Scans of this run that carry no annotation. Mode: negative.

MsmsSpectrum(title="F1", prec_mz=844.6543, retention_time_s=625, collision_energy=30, mzs=[130.944, 100.933], intensities=[100, 52])

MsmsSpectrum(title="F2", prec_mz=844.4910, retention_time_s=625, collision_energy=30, mzs=[130.944, 100.933], intensities=[100, 34])

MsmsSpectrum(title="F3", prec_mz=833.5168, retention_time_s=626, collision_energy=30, mzs=[833.518, 750.717], intensities=[100, 7])

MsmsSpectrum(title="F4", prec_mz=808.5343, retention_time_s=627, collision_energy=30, mzs=[712.534], intensities=[100])

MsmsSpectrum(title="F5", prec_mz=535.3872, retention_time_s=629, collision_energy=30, mzs=[489.381], intensities=[100])

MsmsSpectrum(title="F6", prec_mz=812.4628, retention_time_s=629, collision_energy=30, mzs=[776.447, 812.464], intensities=[100, 46])

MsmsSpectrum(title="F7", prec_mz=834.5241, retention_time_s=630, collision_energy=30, mzs=[834.525], intensities=[100])

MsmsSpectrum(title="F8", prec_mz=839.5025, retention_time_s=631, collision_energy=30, mzs=[839.500], intensities=[100])

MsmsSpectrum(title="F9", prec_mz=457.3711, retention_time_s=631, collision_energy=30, mzs=[385.314, 457.371], intensities=[100, 34])

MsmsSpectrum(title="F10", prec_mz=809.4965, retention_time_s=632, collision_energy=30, mzs=[372.981, 247.331, 290.396], intensities=[100, 74, 69])

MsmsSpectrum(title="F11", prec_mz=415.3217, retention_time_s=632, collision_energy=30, mzs=[415.323, 145.030], intensities=[100, 20])

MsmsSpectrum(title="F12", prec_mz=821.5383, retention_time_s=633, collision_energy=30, mzs=[277.217, 819.599], intensities=[100, 59])

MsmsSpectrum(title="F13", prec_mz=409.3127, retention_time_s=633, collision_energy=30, mzs=[409.311], intensities=[100])

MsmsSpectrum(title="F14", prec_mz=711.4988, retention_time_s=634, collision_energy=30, mzs=[277.218], intensities=[100])

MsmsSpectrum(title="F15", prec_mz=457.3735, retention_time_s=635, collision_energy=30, mzs=[385.315, 457.372, 120.548], intensities=[100, 29, 8])

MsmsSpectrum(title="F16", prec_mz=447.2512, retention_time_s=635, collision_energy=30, mzs=[279.234], intensities=[100])

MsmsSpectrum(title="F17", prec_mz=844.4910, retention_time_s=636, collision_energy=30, mzs=[130.944, 100.934, 160.683, 200.430], intensities=[100, 39, 6, 5])

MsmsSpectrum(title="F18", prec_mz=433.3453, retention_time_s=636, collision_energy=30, mzs=[433.347, 152.995], intensities=[100, 58])

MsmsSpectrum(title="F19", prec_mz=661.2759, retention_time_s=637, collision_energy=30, mzs=[255.233, 171.006, 152.996, 433.238], intensities=[100, 13, 11, 8])

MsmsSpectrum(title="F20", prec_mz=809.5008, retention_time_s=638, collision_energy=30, mzs=[679.988, 270.169], intensities=[100, 73])

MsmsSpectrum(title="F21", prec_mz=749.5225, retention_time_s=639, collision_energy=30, mzs=[713.537, 515.579], intensities=[100, 24])

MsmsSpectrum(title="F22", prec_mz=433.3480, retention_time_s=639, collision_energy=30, mzs=[265.154, 433.346], intensities=[100, 98])

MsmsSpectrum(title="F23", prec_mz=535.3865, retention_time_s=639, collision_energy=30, mzs=[489.384], intensities=[100])

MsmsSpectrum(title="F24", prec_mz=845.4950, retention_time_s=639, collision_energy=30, mzs=[130.944, 131.944, 737.221, 753.190, 173.815], intensities=[100, 39, 16, 13, 12])

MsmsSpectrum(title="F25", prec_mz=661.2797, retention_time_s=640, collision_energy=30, mzs=[255.234, 152.996, 433.238, 171.006, 661.277, 496.180], intensities=[100, 27, 15, 13, 11, 7])

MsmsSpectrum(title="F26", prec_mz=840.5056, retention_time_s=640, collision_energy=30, mzs=[840.504], intensities=[100])

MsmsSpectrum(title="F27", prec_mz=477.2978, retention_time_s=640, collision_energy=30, mzs=[309.280], intensities=[100])

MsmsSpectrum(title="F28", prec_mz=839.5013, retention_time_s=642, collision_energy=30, mzs=[839.501, 839.692], intensities=[100, 2])

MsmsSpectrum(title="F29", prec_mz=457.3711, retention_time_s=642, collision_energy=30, mzs=[385.315, 457.375, 313.256], intensities=[100, 34, 16])

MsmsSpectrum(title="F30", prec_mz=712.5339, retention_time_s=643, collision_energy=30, mzs=[712.539, 532.478, 277.215], intensities=[100, 76, 63])

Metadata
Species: Ipomoea batatas
Instrument: Shimadzu LCMS-9030
Study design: Leaf metabolite profiles of four sweet potato cultivars grown in a randomized block trial in South Africa were compared by untargeted LC-MS. The aim was to find biochemical differences between cultivars.
This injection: material: leaves; method: reversed-phase C18, negative mode, Shimadzu LCMS-9030 qTOF; extract: 80% methanol; strain: Bellevue; sample source: leaves Biological Replication
Dataset: Metabolomic profiles of sweet potato (Ipomoea batatas) cultivars: Insights into biochemical differences
